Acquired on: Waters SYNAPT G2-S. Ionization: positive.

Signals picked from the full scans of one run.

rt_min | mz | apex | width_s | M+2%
3.73 | 184.989 | 2.7e2 | 8 | -
3.73 | 135.038 | 1.2e2 | 11 | -
3.73 | 186.895 | 1.2e2 | 7 | -
3.73 | 190.927 | 1.1e2 | 6 | -
3.73 | 74.995 | 6.8e1 | 6 | -
3.74 | 93.968 | 2.0e2 | 7 | -
3.74 | 168.008 | 1.3e2 | 4 | -
3.74 | 298.878 | 7.1e1 | 4 | -
3.76 | 230.888 | 3.6e2 | 10 | -
3.76 | 173.075 | 2.9e2 | 7 | -
3.80 | 140.997 | 2.7e2 | 6 | -
3.80 | 284.291 | 1.7e2 | 7 | -
3.80 | 88.974 | 1.2e2 | 7 | -
3.80 | 162.929 | 9.3e1 | 6 | -
3.80 | 112.949 | 1.6e2 | 10 | -
3.80 | 94.958 | 1.4e2 | 5 | -
3.81 | 130.000 | 1.5e2 | 4 | -
3.81 | 150.909 | 1.0e2 | 9 | -
3.82 | 168.948 | 1.8e2 | 9 | -
3.83 | 413.272 | 2.2e2 | 14 | -
3.83 | 214.916 | 1.7e2 | 8 | -
3.83 | 236.935 | 1.3e2 | 4 | -
3.83 | 143.954 | 8.1e1 | 13 | -
3.83 | 268.909 | 3.2e2 | 3 | -
3.83 | 181.927 | 2.5e2 | 6 | -
3.83 | 219.052 | 1.6e2 | 5 | -
3.83 | 222.956 | 1.3e2 | 3 | -
3.83 | 331.849 | 7.5e1 | 7 | -
3.84 | 170.972 | 4.5e2 | 2 | -
3.84 | 125.979 | 2.5e2 | 9 | -
3.84 | 99.963 | 1.6e2 | 9 | -
3.84 | 280.868 | 1.5e2 | 7 | -
3.84 | 177.942 | 1.3e2 | 13 | -
3.85 | 161.006 | 3.7e2 | 3 | -
3.85 | 142.956 | 3.3e2 | 4 | -
3.85 | 92.993 | 1.1e2 | 10 | -
3.86 | 209.978 | 1.2e2 | 12 | -
3.86 | 247.891 | 1.2e2 | 4 | -
3.87 | 124.949 | 1.7e2 | 6 | -
3.87 | 177.122 | 1.5e2 | 4 | -
3.87 | 220.929 | 8.5e1 | 3 | -
3.87 | 90.969 | 7.1e1 | 3 | -
3.88 | 183.108 | 3.5e2 | 4 | -
3.88 | 230.885 | 2.2e2 | 4 | -
3.88 | 182.131 | 1.8e2 | 7 | -
3.88 | 241.880 | 1.5e2 | 5 | -
3.89 | 209.924 | 2.8e2 | 9 | -
3.89 | 149.017 | 2.7e2 | 3 | -
3.89 | 246.861 | 2.2e2 | 5 | -
3.89 | 112.963 | 1.3e2 | 7 | -
3.89 | 199.175 | 1.2e2 | 10 | -
3.89 | 307.859 | 9.4e1 | 5 | -
3.90 | 130.001 | 1.8e2 | 7 | -
3.91 | 181.928 | 3.2e2 | 3 | -
3.91 | 136.924 | 3.1e2 | 5 | -
3.91 | 145.947 | 1.5e2 | 5 | -
3.91 | 219.931 | 1.2e2 | 9 | -
3.91 | 193.924 | 3.1e2 | 5 | -
3.91 | 181.103 | 2.3e2 | 7 | -
3.91 | 172.970 | 2.1e2 | 3 | -
3.91 | 281.051 | 8.2e1 | 4 | -
3.92 | 134.937 | 2.2e2 | 3 | -
3.92 | 190.933 | 1.3e2 | 4 | -
3.92 | 105.027 | 9.8e1 | 8 | -
3.93 | 184.988 | 3.5e2 | 3 | -
3.93 | 182.956 | 3.0e2 | 23 | -
3.93 | 174.143 | 2.3e2 | 6 | -
3.93 | 184.880 | 1.7e2 | 8 | -
3.93 | 118.079 | 1.4e2 | 9 | -
3.93 | 151.916 | 1.4e2 | 4 | -
3.93 | 194.935 | 1.0e2 | 5 | -
3.94 | 114.958 | 2.0e2 | 8 | -
3.94 | 222.122 | 7.8e1 | 4 | -
3.95 | 199.003 | 1.8e2 | 5 | -
3.95 | 140.955 | 1.0e2 | 9 | -
3.96 | 116.022 | 1.2e2 | 8 | -
3.96 | 168.009 | 1.0e2 | 3 | -
3.96 | 202.891 | 9.2e1 | 5 | -
3.96 | 262.857 | 6.8e1 | 5 | -
3.97 | 301.074 | 4.8e2 | 9 | -
3.97 | 191.934 | 2.7e2 | 6 | -
3.97 | 284.296 | 2.4e2 | 7 | -
3.97 | 114.963 | 2.0e2 | 12 | -
3.97 | 223.901 | 1.7e2 | 7 | -
3.97 | 133.922 | 8.0e1 | 7 | -
4.00 | 122.053 | 1.8e2 | 11 | -
4.00 | 98.963 | 1.7e2 | 8 | -
4.00 | 246.859 | 1.4e2 | 7 | -
4.00 | 154.985 | 1.4e2 | 9 | -
4.00 | 86.011 | 1.2e2 | 7 | -
4.00 | 279.863 | 1.2e2 | 9 | -
4.01 | 214.912 | 3.1e2 | 7 | -
4.01 | 154.977 | 2.5e2 | 5 | -
4.01 | 193.923 | 2.0e2 | 7 | -
4.01 | 176.978 | 1.7e2 | 5 | -
4.01 | 140.997 | 1.7e2 | 4 | -
4.01 | 140.062 | 1.7e2 | 7 | -
4.01 | 163.033 | 1.2e2 | 6 | -
4.01 | 131.075 | 1.2e2 | 7 | -
4.01 | 150.908 | 1.0e2 | 9 | -
